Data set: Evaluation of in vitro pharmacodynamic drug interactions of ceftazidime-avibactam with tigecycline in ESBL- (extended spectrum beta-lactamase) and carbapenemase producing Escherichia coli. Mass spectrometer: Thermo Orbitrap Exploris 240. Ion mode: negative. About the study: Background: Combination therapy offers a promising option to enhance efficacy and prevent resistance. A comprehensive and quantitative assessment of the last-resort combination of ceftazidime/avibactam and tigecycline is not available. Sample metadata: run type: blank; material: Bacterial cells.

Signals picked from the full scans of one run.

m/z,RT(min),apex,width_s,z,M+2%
116.9287,16.49,1.1e6,9,-,-
132.8680,16.49,7.6e5,22,-,-
170.8335,16.51,8.5e5,6,-,-
143.9158,16.51,7.0e4,80,-,-
194.9001,16.51,5.8e4,21,-,-
73.0296,16.52,3.7e5,2,-,-
141.0171,16.53,9.4e5,4,-,-
61.0182,16.55,1.7e6,3,-,-
136.8634,16.55,1.8e5,5,-,-
145.0523,16.55,6.7e4,7,-,-
191.0200,16.56,4.0e5,98,-,-
116.9287,16.59,1.2e6,4,-,-
65.0146,16.59,4.1e5,5,-,-
73.0296,16.60,3.9e5,14,-,-
270.8890,16.60,7.8e4,68,-,-
141.0171,16.63,9.4e5,6,-,-
145.0522,16.64,7.7e4,6,-,-
208.9348,16.65,1.7e6,4,-,-
116.9287,16.65,1.2e6,4,-,-
167.8369,16.65,1.2e6,9,-,-
155.0020,16.65,9.6e5,145,-,-
136.8634,16.65,1.8e5,8,-,-
351.8610,16.65,6.1e4,84,-,-
196.9028,16.66,1.6e5,57,-,-
284.9198,16.66,8.2e4,69,-,-
208.9348,16.71,1.6e6,3,-,-
314.9307,16.72,1.7e5,177,-,-
194.9004,16.72,6.9e4,33,-,-
194.9118,16.72,5.8e4,16,-,-
61.0182,16.73,1.8e6,5,-,-
106.0412,16.75,1.2e6,8,-,-
83.0252,16.75,1.2e6,4,-,-
116.9287,16.75,1.2e6,6,-,-
167.8369,16.75,1.1e6,4,-,-
65.0146,16.75,7.2e5,5,-,-
68.0143,16.75,3.3e5,30,-,-
273.8833,16.75,2.6e5,100,-,-
136.8634,16.75,1.8e5,15,-,-
145.0522,16.75,1.4e5,3,-,-
136.0518,16.75,1.1e5,9,-,-
274.8804,16.75,1.0e5,99,-,-
122.0362,16.75,1.0e5,7,-,-
130.0412,16.75,9.5e4,6,-,-
132.0569,16.75,9.2e4,9,-,-
134.0362,16.75,8.8e4,7,-,-
131.0365,16.75,8.5e4,10,-,-
110.0361,16.75,7.9e4,4,-,-
194.9739,16.75,7.9e4,3,-,-
148.0518,16.75,7.5e4,11,-,-
175.0628,16.75,7.4e4,3,-,-
66.0098,16.75,7.2e4,3,-,-
162.0675,16.75,6.6e4,3,-,-
186.0788,16.75,6.4e4,3,-,-
196.9048,16.76,9.4e4,55,1,-
194.9008,16.78,6.3e4,22,-,-
83.0252,16.80,9.8e5,4,-,-
125.9003,16.80,4.1e5,4,-,-
350.8611,16.80,2.1e5,108,-,-
272.8834,16.81,1.3e6,105,-,-
167.8369,16.81,1.2e6,11,-,-
208.9348,16.82,1.7e6,4,-,-
141.0171,16.82,9.3e5,7,-,-
68.0143,16.83,2.7e5,12,-,-
65.9986,16.83,1.0e5,11,-,-
145.0523,16.83,1.0e5,3,-,-
61.0182,16.84,1.6e6,2,-,-
179.0384,16.84,1.9e5,24,-,-
133.9919,16.84,8.7e4,147,-,-
195.9060,16.85,1.1e6,97,1,-
132.8682,16.85,6.8e5,4,-,-
192.9116,16.85,3.5e5,101,-,-
61.0182,16.89,1.6e6,4,-,-
288.9092,16.90,3.5e5,126,-,-
289.9088,16.90,6.0e4,101,-,-
61.0182,16.91,1.6e6,2,-,-
141.0171,16.91,8.9e5,6,-,-
194.9011,16.91,5.6e4,26,-,-
292.8917,16.92,8.6e4,97,-,-
234.9586,16.92,6.0e4,66,-,-
61.0182,16.94,1.6e6,2,-,-
287.9117,16.97,1.3e5,113,-,-
136.8634,16.98,1.7e5,18,-,-
145.0522,16.98,7.8e4,4,-,-
141.0171,16.99,9.5e5,6,-,-
61.0182,17.03,1.8e6,8,-,-
167.8369,17.03,1.1e6,6,-,-
273.8909,17.03,8.9e4,80,-,-
145.0522,17.05,8.0e4,4,-,-
278.8751,17.06,1.2e5,70,-,-
194.9118,17.06,5.6e4,22,-,-
208.9348,17.07,1.7e6,6,-,-
121.0297,17.07,2.1e5,49,-,-
336.8988,17.09,6.2e4,75,-,-
61.0182,17.13,1.6e6,5,-,-
65.0146,17.14,7.1e5,12,-,-
145.0522,17.14,1.1e5,7,-,-
90.0098,17.14,7.7e4,9,-,-
107.0446,17.14,6.4e4,8,-,-
222.9682,17.17,7.9e4,116,-,-
208.9348,17.18,1.6e6,4,-,-
182.9218,17.18,1.0e5,25,-,-
141.0171,17.21,9.3e5,9,-,-
258.8819,17.21,1.0e5,77,-,-
61.0182,17.23,1.7e6,6,-,-
208.9348,17.23,1.7e6,8,-,-
364.8899,17.23,1.4e5,115,-,-
194.9739,17.26,1.1e5,2,-,-
203.9398,17.26,6.1e4,2,-,-
163.0628,17.26,5.8e4,13,-,-
83.0252,17.27,1.3e6,2,-,-
106.0412,17.27,1.1e6,4,-,-
65.0146,17.27,7.9e5,7,-,-
107.0364,17.27,1.2e5,3,-,-
145.0523,17.27,1.1e5,4,-,-
131.0365,17.27,9.4e4,14,-,-
72.9932,17.27,7.0e4,133,-,-
268.9016,17.31,9.7e4,127,-,-
61.0182,17.33,1.6e6,5,-,-
310.9023,17.33,1.2e5,106,-,-
167.8369,17.34,9.7e5,12,-,-
220.9712,17.34,1.6e5,121,-,-
266.8707,17.34,7.3e4,52,-,-
235.9538,17.35,2.7e5,194,-,-
274.3530,17.36,1.3e5,124,-,-
78.9591,17.36,6.8e4,67,-,-
234.9216,17.36,6.0e4,101,-,-
61.0182,17.37,1.7e6,6,-,-
145.0522,17.37,1.0e5,5,-,-
256.9025,17.38,8.6e4,125,-,-
330.9563,17.38,7.3e4,89,-,-
141.0171,17.41,9.8e5,3,-,-
202.9876,17.41,7.4e4,94,-,-
319.0081,17.41,7.1e4,147,-,-
83.0252,17.42,1.3e6,9,-,-
106.0412,17.42,1.1e6,2,-,-
65.0146,17.42,8.2e5,6,-,-
65.9986,17.42,1.1e5,3,-,-
122.0361,17.42,1.0e5,2,-,-
148.0518,17.42,9.1e4,2,-,-
132.0569,17.42,7.6e4,3,-,-
274.3584,17.42,7.0e4,74,-,-
107.0252,17.42,6.6e4,4,-,-
108.0205,17.42,6.2e4,4,-,-
116.0355,17.42,5.8e4,19,-,-
90.0098,17.42,5.6e4,9,-,-
155.0019,17.43,9.7e5,23,-,-
116.9287,17.44,8.8e5,8,-,-
127.0015,17.45,2.1e5,119,-,-
232.9792,17.45,7.7e4,110,-,-
268.9080,17.45,6.0e4,21,-,-
61.0182,17.48,1.6e6,7,-,-
166.9840,17.48,2.6e5,156,-,-
136.8634,17.48,1.6e5,16,-,-
141.0171,17.49,9.6e5,4,-,-
232.9249,17.49,6.1e5,124,-,-
73.0296,17.49,4.1e5,62,-,-
154.9476,17.49,2.9e5,159,-,-
182.9218,17.49,8.2e4,11,-,-
145.0522,17.49,6.8e4,4,-,-
167.8369,17.50,9.4e5,7,-,-
83.0252,17.50,8.6e5,6,-,-
141.0171,17.54,9.8e5,4,-,-
256.9613,17.54,1.1e5,146,-,-
155.0019,17.55,9.2e5,3,-,-
182.9216,17.55,8.2e4,4,-,-
106.0412,17.57,1.2e6,3,1,-
167.8369,17.57,7.7e5,3,-,-
65.0146,17.57,7.4e5,6,-,-
136.8634,17.57,1.8e5,7,-,-
145.0521,17.57,1.2e5,3,-,-
132.0569,17.57,1.1e5,3,-,-
131.0365,17.57,9.3e4,7,-,-
136.0518,17.57,9.2e4,4,-,-
163.0628,17.57,7.9e4,3,-,-
194.9739,17.57,6.7e4,5,-,-
83.0252,17.58,1.2e6,10,-,-
107.0365,17.58,9.4e4,3,-,-
130.0412,17.58,9.1e4,3,-,-
61.0182,17.59,1.7e6,6,-,-
179.0383,17.59,1.9e5,5,-,-
366.8869,17.61,7.4e4,102,-,-
172.9581,17.62,1.3e6,166,-,-
194.9093,17.62,9.3e4,3,-,-
60.0172,17.62,6.1e4,4,-,-
167.8369,17.64,8.5e5,6,-,-
250.9818,17.64,5.6e5,144,-,-
121.0297,17.64,2.1e5,38,-,-
233.9245,17.64,9.1e4,127,-,-
173.9579,17.65,1.1e5,95,-,-
176.9362,17.67,6.5e4,102,-,-
275.8570,17.68,9.5e4,117,-,-
106.0412,17.69,1.2e6,2,-,-
65.0146,17.69,6.6e5,4,-,-
75.0088,17.69,2.1e5,158,-,-
145.0523,17.69,1.1e5,2,-,-
182.9218,17.69,9.5e4,15,-,-
122.0362,17.69,8.9e4,3,-,-
131.0365,17.69,7.2e4,4,-,-
123.9022,17.71,1.2e6,19,-,-
155.0020,17.71,9.9e5,43,-,-
136.8634,17.71,1.6e5,4,-,-
208.9348,17.72,1.6e6,4,-,-
313.9313,17.72,4.4e5,209,-,-
328.9593,17.72,1.4e5,136,-,-
61.0182,17.73,1.7e6,3,-,-
141.0171,17.73,9.3e5,10,-,-
286.9122,17.73,8.4e5,120,-,-
89.0245,17.73,7.1e5,61,-,-
251.9813,17.73,7.7e4,85,-,-
247.9901,17.73,5.6e4,56,-,-
65.0146,17.75,6.0e5,4,-,-
83.0252,17.76,8.9e5,6,-,-
179.0384,17.76,1.8e5,8,-,-
141.0171,17.78,9.2e5,8,-,-
61.0182,17.79,1.7e6,3,-,-
167.8369,17.80,1.0e6,9,-,-
227.0051,17.80,6.7e4,142,-,-
112.9858,17.81,2.6e5,578,-,-
391.9090,17.81,9.6e4,142,-,-
145.0523,17.81,8.4e4,4,-,-
132.8680,17.82,6.7e5,4,-,-
73.0296,17.83,3.7e5,3,-,-
174.9550,17.83,9.1e4,110,-,-
136.8634,17.88,1.8e5,10,-,-
141.0171,17.90,8.2e5,5,-,-
83.0252,17.92,1.2e6,9,-,-
136.8634,17.94,2.4e5,3,-,-
106.0412,17.96,1.6e6,8,1,-
182.9217,17.96,9.0e4,16,-,-
83.0252,17.97,1.7e6,3,-,-
61.0182,17.97,1.6e6,3,-,-
141.0171,17.98,8.0e5,8,-,-
194.9740,17.98,3.7e5,3,-,-
145.0522,17.98,2.8e5,4,-,-
132.0569,17.98,2.5e5,4,-,-
130.0413,17.98,1.9e5,4,-,-
136.0518,17.98,1.5e5,4,-,-
148.0519,17.98,1.5e5,7,-,-
122.0362,17.98,1.5e5,5,-,-
196.9721,17.98,1.4e5,3,-,-
90.0099,17.98,1.0e5,8,-,-
116.0256,17.98,1.0e5,4,-,-
205.9376,17.98,7.2e4,4,-,-
202.0737,17.98,6.9e4,4,-,-
149.0471,17.98,5.6e4,6,-,-
131.0365,17.99,1.7e5,4,-,-
108.0205,17.99,9.3e4,10,-,-
134.0362,18.00,1.4e5,5,-,-
89.0245,18.02,5.5e5,12,-,-
136.8634,18.05,3.3e5,6,-,-
123.9022,18.07,1.2e6,8,-,-
90.0098,18.08,1.2e5,4,-,-
108.0205,18.08,9.9e4,6,-,-
146.9662,18.09,1.6e5,79,-,-
131.0365,18.09,1.4e5,4,-,-
83.0252,18.11,1.7e6,8,-,-
61.0182,18.12,1.7e6,9,-,-
65.0146,18.13,1.3e6,16,-,-
141.0171,18.13,7.3e5,3,-,-
68.0143,18.13,4.4e5,10,-,-
197.8524,18.14,6.2e4,30,-,-
89.9411,18.15,9.5e4,56,-,-
178.8739,18.15,5.5e4,41,-,-
121.0297,18.16,1.4e5,11,-,-
141.0171,18.17,7.0e5,6,-,-
225.0896,18.19,7.4e4,7,-,-
183.0678,18.19,6.7e4,14,-,-
214.0737,18.19,6.4e4,8,-,-
83.0252,18.20,1.9e6,4,-,-
136.8634,18.20,4.7e5,11,-,-
169.8299,18.20,7.3e4,9,-,-
148.0519,18.21,1.6e5,5,-,-
175.0628,18.22,1.1e5,8,-,-
187.0628,18.22,8.6e4,11,-,-
196.0630,18.22,7.3e4,3,-,-
210.0787,18.22,7.2e4,14,-,-
184.0631,18.22,7.0e4,7,-,-
202.0736,18.22,6.4e4,9,-,-
145.0522,18.24,3.9e5,6,1,-
130.0413,18.24,2.4e5,8,-,-
131.0365,18.24,2.2e5,5,-,-
107.0446,18.24,1.8e5,13,-,-
66.0098,18.24,1.2e5,14,-,-
198.0788,18.24,1.1e5,7,-,-
162.0676,18.24,9.3e4,9,-,-
185.0836,18.24,6.0e4,13,-,-
115.0515,18.24,5.6e4,7,-,-
123.9022,18.26,1.3e6,55,-,-
277.0095,18.26,5.6e4,11,-,-
141.0171,18.27,6.5e5,8,-,-
240.8758,18.27,7.6e4,30,-,-
182.9217,18.28,9.4e4,66,-,-
61.0182,18.31,1.8e6,4,-,-
155.0020,18.32,9.6e5,4,-,-
136.8634,18.32,4.0e5,8,-,-
173.8292,18.33,1.2e6,60,-,-
194.8559,18.33,1.1e6,18,-,-
116.9287,18.33,9.2e5,49,-,-
179.0383,18.34,2.2e5,49,-,-
83.0252,18.36,1.6e6,5,-,-
61.0182,18.39,1.9e6,8,-,-
116.9287,18.40,8.5e5,4,-,-
91.0303,18.40,7.7e5,13,-,-
131.0364,18.40,2.7e5,3,-,-
122.0361,18.40,2.1e5,3,-,-
147.0678,18.40,1.6e5,3,-,-
121.0521,18.40,1.3e5,14,-,-
196.0630,18.40,6.3e4,6,-,-
164.0832,18.40,6.1e4,8,-,-
175.8262,18.42,1.2e5,61,-,-
210.0786,18.42,7.4e4,4,-,-
169.8391,18.44,8.6e4,23,-,-
194.8558,18.48,1.2e6,4,-,-
196.8531,18.48,9.0e5,56,-,-
236.8794,18.48,2.8e5,71,-,-
136.8634,18.50,5.9e5,9,-,-
238.8776,18.51,2.5e5,82,-,-
198.8511,18.52,3.2e5,58,-,-
185.0835,18.52,6.5e4,5,-,-
90.0098,18.53,1.4e5,6,-,-
155.0020,18.54,9.2e5,9,-,-
61.0182,18.56,1.9e6,9,-,-
67.0302,18.56,2.1e5,16,-,-
125.0358,18.56,6.4e4,9,-,-
61.0182,18.58,1.9e6,2,-,-
121.0296,18.58,1.1e5,5,-,-
334.7781,18.58,7.9e4,53,-,-
85.9997,18.60,8.6e4,76,-,-
169.8366,18.61,2.1e5,6,-,-
60.0175,18.61,9.5e4,3,-,-
169.8398,18.61,5.7e4,4,-,-
179.0383,18.62,2.1e5,9,-,-
200.8481,18.62,5.8e4,52,-,-
336.7762,18.63,1.3e5,29,-,-
174.0675,18.63,6.1e4,11,-,-
136.8634,18.65,6.1e5,9,-,-
131.0365,18.65,1.6e5,2,-,-
116.0256,18.65,1.4e5,2,-,-
122.0361,18.65,1.3e5,6,-,-
96.0568,18.65,1.1e5,3,-,-
109.0408,18.73,1.6e6,2,-,-
107.0364,18.73,9.4e5,2,-,-
68.0143,18.73,8.4e5,5,1,-
124.0518,18.73,8.4e5,2,1,-
145.0521,18.73,8.4e5,2,1,-
132.0569,18.73,8.2e5,2,-,-
107.0445,18.73,6.6e5,2,-,-
130.0412,18.73,5.8e5,2,-,-
65.9986,18.73,5.2e5,2,-,-
118.0412,18.73,4.9e5,2,-,-
131.0365,18.73,4.5e5,2,-,-
133.0521,18.73,4.1e5,5,-,-
148.0518,18.73,4.1e5,2,1,-
136.0518,18.73,3.7e5,4,-,-
134.0361,18.73,3.6e5,2,-,-
110.0361,18.73,3.5e5,2,-,-
122.0361,18.73,2.7e5,2,-,-
147.0678,18.73,2.6e5,2,-,-
107.0252,18.73,2.4e5,2,-,-
144.0569,18.73,2.1e5,4,-,-
116.0255,18.73,2.1e5,2,-,-
104.0256,18.73,2.0e5,2,-,-
66.0098,18.73,1.9e5,2,-,-
134.0726,18.73,1.8e5,4,-,-
90.0099,18.73,1.6e5,3,-,-
108.0205,18.73,1.6e5,2,-,-
81.0459,18.73,1.5e5,2,-,-
84.0285,18.73,1.3e5,2,-,-
149.0471,18.73,1.3e5,4,-,-
137.0358,18.73,1.1e5,2,-,-
125.0358,18.73,1.1e5,3,-,-
161.0472,18.73,1.0e5,2,-,-
202.0737,18.73,9.6e4,11,-,-
165.0784,18.73,7.9e4,7,-,-
146.0362,18.73,7.2e4,8,-,-
106.0558,18.73,7.0e4,9,-,-
155.0366,18.73,6.7e4,6,-,-
117.0208,18.73,6.6e4,5,-,-
166.0624,18.73,6.4e4,12,-,-
119.0616,18.73,5.6e4,9,-,-
183.8982,18.76,8.6e4,44,-,-
136.8634,18.78,5.9e5,10,-,-
271.8879,18.78,8.1e4,52,-,-
338.7740,18.81,7.3e4,41,-,-
221.8748,18.82,2.5e5,58,-,-
160.8695,18.86,5.9e4,12,-,-
73.0296,18.87,6.5e5,66,-,-
223.8727,18.87,1.6e5,56,-,-
145.0522,18.90,6.7e5,2,-,-
107.0365,18.90,6.6e5,5,-,-
106.0560,18.94,6.2e4,15,-,-
136.8634,18.95,4.7e5,5,-,-
145.0522,19.02,6.0e5,7,-,-
121.0296,19.02,9.0e4,6,-,-
171.0679,19.08,1.1e6,2,1,-
198.0788,19.08,5.2e5,2,1,-
213.0896,19.08,3.8e5,2,-,-
225.0896,19.08,3.4e5,2,-,-
210.0787,19.08,3.3e5,2,-,-
183.0679,19.08,3.2e5,2,-,-
